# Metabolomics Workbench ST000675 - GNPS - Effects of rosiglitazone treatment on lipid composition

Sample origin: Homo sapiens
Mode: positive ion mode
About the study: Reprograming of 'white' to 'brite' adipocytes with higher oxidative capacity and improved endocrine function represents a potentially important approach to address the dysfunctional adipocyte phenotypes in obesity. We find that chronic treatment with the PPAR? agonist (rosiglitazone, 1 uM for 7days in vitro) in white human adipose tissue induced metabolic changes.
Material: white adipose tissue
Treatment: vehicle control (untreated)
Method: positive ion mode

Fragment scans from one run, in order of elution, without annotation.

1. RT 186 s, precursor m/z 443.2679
| m/z | rel. int. |
|---|---|
| 309.2063 | 35 |
| 323.2245 | 100 |
| 383.2663 | 40 |
| 443.2737 | 20 |

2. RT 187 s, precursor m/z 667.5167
| m/z | rel. int. |
|---|---|
| 309.2094 | 25 |
| 323.2261 | 28 |
| 383.2426 | 6 |
| 607.5075 | 24 |
| 607.5383 | 5 |
| 667.5200 | 100 |

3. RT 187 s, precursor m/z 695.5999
| m/z | rel. int. |
|---|---|
| 351.3083 | 100 |
| 580.5388 | 10 |
| 695.6051 | 24 |

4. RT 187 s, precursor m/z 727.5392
| m/z | rel. int. |
|---|---|
| 309.2112 | 19 |
| 323.2220 | 9 |
| 323.2375 | 3 |
| 383.2460 | 6 |
| 443.2701 | 18 |
| 607.4963 | 15 |
| 667.5164 | 100 |
| 727.5388 | 13 |

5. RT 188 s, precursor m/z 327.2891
| m/z | rel. int. |
|---|---|
| 57.0720 | 3 |
| 77.0409 | 1 |
| 80.9767 | 2 |
| 85.1018 | 2 |
| 98.9848 | 25 |
| 102.0915 | 1 |
| 152.0612 | 5 |
| 153.0670 | 1 |
| 153.0717 | 3 |
| 168.0548 | 1 |
| 174.9918 | 23 |
| 215.0221 | 8 |
| 229.1053 | 2 |
| 233.0307 | 1 |
| 233.0419 | 3 |
| 250.9955 | 5 |
| 251.0058 | 5 |
| 251.0502 | 9 |
| 253.2533 | 7 |
| 309.0827 | 5 |
| 310.1717 | 2 |
| 327.2880 | 100 |

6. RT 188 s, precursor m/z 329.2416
| m/z | rel. int. |
|---|---|
| 80.9799 | 1 |
| 98.9865 | 14 |
| 174.9912 | 7 |
| 176.9900 | 3 |
| 177.0000 | 1 |
| 186.1183 | 2 |
| 225.0432 | 1 |
| 250.9950 | 5 |
| 252.9839 | 1 |
| 252.9987 | 3 |
| 270.1319 | 1 |
| 329.2417 | 100 |

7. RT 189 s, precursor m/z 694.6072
| m/z | rel. int. |
|---|---|
| 407.2605 | 3 |
| 579.5331 | 100 |
| 677.4526 | 6 |

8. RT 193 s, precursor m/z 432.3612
| m/z | rel. int. |
|---|---|
| 89.0655 | 4 |
| 119.0852 | 8 |
| 133.0871 | 6 |
| 135.0802 | 6 |
| 161.0370 | 6 |
| 162.0396 | 5 |
| 202.1241 | 4 |
| 281.1435 | 4 |
| 309.2772 | 53 |
| 361.1917 | 3 |
| 373.2341 | 3 |
| 387.2162 | 4 |
| 414.3479 | 17 |
| 415.2132 | 21 |
| 415.2429 | 5 |
| 415.2580 | 9 |
| 415.3231 | 5 |
| 415.3430 | 7 |
| 417.2556 | 100 |

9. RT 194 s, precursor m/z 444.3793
| m/z | rel. int. |
|---|---|
| 59.0631 | 24 |
| 88.1145 | 1 |
| 185.1236 | 3 |
| 299.1543 | 3 |
| 324.2341 | 1 |
| 353.2337 | 3 |
| 367.3122 | 2 |
| 384.0159 | 1 |
| 391.2379 | 1 |
| 399.2496 | 7 |
| 409.3647 | 2 |
| 427.2256 | 2 |
| 427.2694 | 2 |
| 427.3242 | 2 |
| 427.3482 | 2 |
| 427.3715 | 2 |
| 444.3798 | 100 |

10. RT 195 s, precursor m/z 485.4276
| m/z | rel. int. |
|---|---|
| 59.0628 | 7 |
| 59.0677 | 20 |
| 88.1127 | 63 |
| 100.1060 | 10 |
| 100.1172 | 43 |
| 170.9630 | 12 |
| 203.0700 | 27 |
| 216.1440 | 28 |
| 281.1577 | 16 |
| 324.2319 | 77 |
| 353.2316 | 98 |
| 365.0044 | 36 |
| 365.2170 | 100 |
| 367.2770 | 9 |
| 402.2762 | 29 |
| 425.0420 | 39 |
| 425.2446 | 39 |
| 444.1512 | 20 |
| 444.2434 | 50 |
| 452.2546 | 20 |
| 467.1807 | 31 |
| 468.2795 | 31 |

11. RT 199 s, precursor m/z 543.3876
| m/z | rel. int. |
|---|---|
| 69.0359 | 2 |
| 309.2771 | 47 |
| 377.1669 | 2 |
| 437.1949 | 5 |
| 439.2039 | 11 |
| 481.2296 | 8 |
| 483.2032 | 7 |
| 499.1751 | 3 |
| 526.1038 | 12 |
| 543.3876 | 100 |

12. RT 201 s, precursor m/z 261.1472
| m/z | rel. int. |
|---|---|
| 74.0991 | 21 |
| 98.9745 | 100 |
| 99.9799 | 48 |
| 139.9982 | 43 |
| 141.0048 | 7 |
| 159.0005 | 30 |
| 159.0328 | 12 |
| 160.0237 | 4 |
| 160.0365 | 12 |
| 201.0603 | 5 |
| 216.1280 | 16 |

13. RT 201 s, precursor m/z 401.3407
| m/z | rel. int. |
|---|---|
| 59.0672 | 2 |
| 88.1141 | 20 |
| 89.1226 | 4 |
| 157.1055 | 5 |
| 161.0977 | 3 |
| 165.0728 | 5 |
| 214.9552 | 6 |
| 229.0452 | 16 |
| 280.9278 | 4 |
| 341.0740 | 7 |
| 341.0882 | 54 |
| 342.1996 | 2 |
| 383.3203 | 17 |
| 383.3630 | 10 |
| 401.3406 | 100 |

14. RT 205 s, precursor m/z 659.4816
| m/z | rel. int. |
|---|---|
| 413.2605 | 14 |
| 553.2618 | 9 |
| 597.2265 | 3 |
| 659.4814 | 100 |

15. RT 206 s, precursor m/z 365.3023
| m/z | rel. int. |
|---|---|
| 98.9780 | 1 |
| 244.8985 | 2 |
| 281.2003 | 2 |
| 305.0602 | 6 |
| 330.2673 | 1 |
| 365.3012 | 100 |

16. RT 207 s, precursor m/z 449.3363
| m/z | rel. int. |
|---|---|
| 59.0639 | 54 |
| 449.3381 | 100 |

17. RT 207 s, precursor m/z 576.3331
| m/z | rel. int. |
|---|---|
| 111.0485 | 4 |
| 119.0848 | 27 |
| 263.1222 | 10 |
| 307.1134 | 10 |
| 397.1989 | 17 |
| 411.1633 | 16 |
| 411.1984 | 8 |
| 470.1600 | 13 |
| 531.2732 | 100 |
| 576.3272 | 91 |

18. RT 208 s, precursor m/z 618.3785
| m/z | rel. int. |
|---|---|
| 88.1119 | 100 |
| 88.1183 | 24 |

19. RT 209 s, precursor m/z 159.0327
| m/z | rel. int. |
|---|---|
| 54.9866 | 6 |
| 54.9901 | 8 |
| 67.0586 | 9 |
| 71.9491 | 4 |
| 79.0556 | 6 |
| 95.0865 | 3 |
| 97.0673 | 18 |
| 98.9756 | 100 |
| 123.0817 | 7 |
| 141.0907 | 25 |
| 159.0317 | 9 |

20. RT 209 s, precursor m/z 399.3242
| m/z | rel. int. |
|---|---|
| 57.0692 | 7 |
| 59.0683 | 12 |
| 69.0717 | 8 |
| 88.1148 | 8 |
| 133.1030 | 6 |
| 145.0983 | 6 |
| 147.1203 | 6 |
| 171.1125 | 6 |
| 175.1494 | 9 |
| 199.0705 | 34 |
| 234.9948 | 5 |
| 256.9613 | 23 |
| 257.1842 | 8 |
| 265.2006 | 5 |
| 279.0621 | 5 |
| 294.9917 | 8 |
| 299.1612 | 81 |
| 316.1183 | 6 |
| 338.9670 | 39 |
| 363.3166 | 15 |
| 381.3221 | 16 |
| 399.3234 | 100 |

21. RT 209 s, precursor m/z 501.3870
| m/z | rel. int. |
|---|---|
| 59.0596 | 18 |
| 111.0891 | 61 |
| 319.1922 | 83 |
| 323.2293 | 83 |
| 438.1761 | 73 |
| 457.3578 | 25 |
| 468.3542 | 100 |
| 483.3251 | 76 |
| 483.3491 | 25 |

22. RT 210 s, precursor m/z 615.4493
| m/z | rel. int. |
|---|---|
| 119.0808 | 20 |
| 119.0909 | 13 |
| 225.1106 | 9 |
| 275.1667 | 40 |
| 413.2680 | 82 |
| 469.3566 | 52 |
| 480.7987 | 39 |
| 553.2162 | 56 |
| 570.3181 | 86 |
| 570.3872 | 100 |
| 606.9518 | 59 |
| 615.4467 | 41 |

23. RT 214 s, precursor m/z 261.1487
| m/z | rel. int. |
|---|---|
| 98.9771 | 100 |
| 140.0032 | 6 |
| 141.0053 | 6 |
| 158.9948 | 19 |
| 159.9980 | 13 |
| 160.0378 | 42 |

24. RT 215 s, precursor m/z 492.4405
| m/z | rel. int. |
|---|---|
| 102.1278 | 42 |
| 251.0487 | 62 |
| 307.1097 | 44 |
| 363.1530 | 12 |
| 363.1735 | 28 |
| 363.1861 | 56 |
| 411.0809 | 13 |
| 411.1052 | 7 |
| 419.2559 | 26 |
| 432.2478 | 13 |
| 475.2722 | 21 |
| 475.3009 | 63 |
| 492.4465 | 100 |

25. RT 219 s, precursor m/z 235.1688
| m/z | rel. int. |
|---|---|
| 57.0689 | 2 |
| 179.1087 | 18 |
| 218.1090 | 10 |
| 235.1702 | 100 |

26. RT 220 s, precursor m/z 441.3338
| m/z | rel. int. |
|---|---|
| 123.0844 | 13 |
| 172.9457 | 16 |
| 221.1513 | 54 |
| 274.9630 | 81 |
| 320.9851 | 44 |
| 423.3210 | 100 |
| 441.3376 | 94 |

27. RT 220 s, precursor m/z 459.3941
| m/z | rel. int. |
|---|---|
| 59.0640 | 68 |
| 69.0457 | 17 |
| 69.0539 | 4 |
| 137.1380 | 4 |
| 459.3952 | 100 |

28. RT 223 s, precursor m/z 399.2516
| m/z | rel. int. |
|---|---|
| 59.0641 | 14 |
| 101.0986 | 4 |
| 178.9978 | 5 |
| 180.9794 | 4 |
| 199.0717 | 40 |
| 256.9684 | 8 |
| 278.9564 | 3 |
| 279.0495 | 12 |
| 294.9520 | 9 |
| 299.1616 | 41 |
| 337.0151 | 7 |
| 338.9698 | 56 |
| 339.0854 | 15 |
| 339.1275 | 4 |
| 363.3010 | 6 |
| 381.2922 | 14 |
| 381.3193 | 3 |
| 382.2507 | 8 |
| 399.2464 | 100 |

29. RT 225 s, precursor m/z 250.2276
| m/z | rel. int. |
|---|---|
| 83.0573 | 2 |
| 88.1138 | 2 |
| 123.0829 | 3 |
| 124.0856 | 31 |
| 151.0797 | 2 |
| 166.1331 | 50 |
| 167.1529 | 2 |
| 190.1269 | 3 |
| 208.1811 | 52 |
| 215.0899 | 4 |
| 231.9453 | 2 |
| 233.0599 | 3 |
| 250.2266 | 100 |

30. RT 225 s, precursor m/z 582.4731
| m/z | rel. int. |
|---|---|
| 59.0639 | 15 |
| 88.1134 | 30 |
| 95.0864 | 12 |
| 145.0952 | 31 |
| 147.0817 | 15 |
| 147.1126 | 24 |
| 157.0988 | 16 |
| 171.1139 | 18 |
| 173.1308 | 25 |
| 179.1014 | 17 |
| 195.1140 | 18 |
| 207.1142 | 23 |
| 221.1260 | 14 |
| 309.2798 | 11 |
| 385.2999 | 25 |
| 397.3653 | 19 |
| 472.3348 | 21 |
| 541.2394 | 22 |
| 564.3710 | 23 |
| 564.4026 | 45 |
| 565.2610 | 17 |
| 582.4752 | 100 |
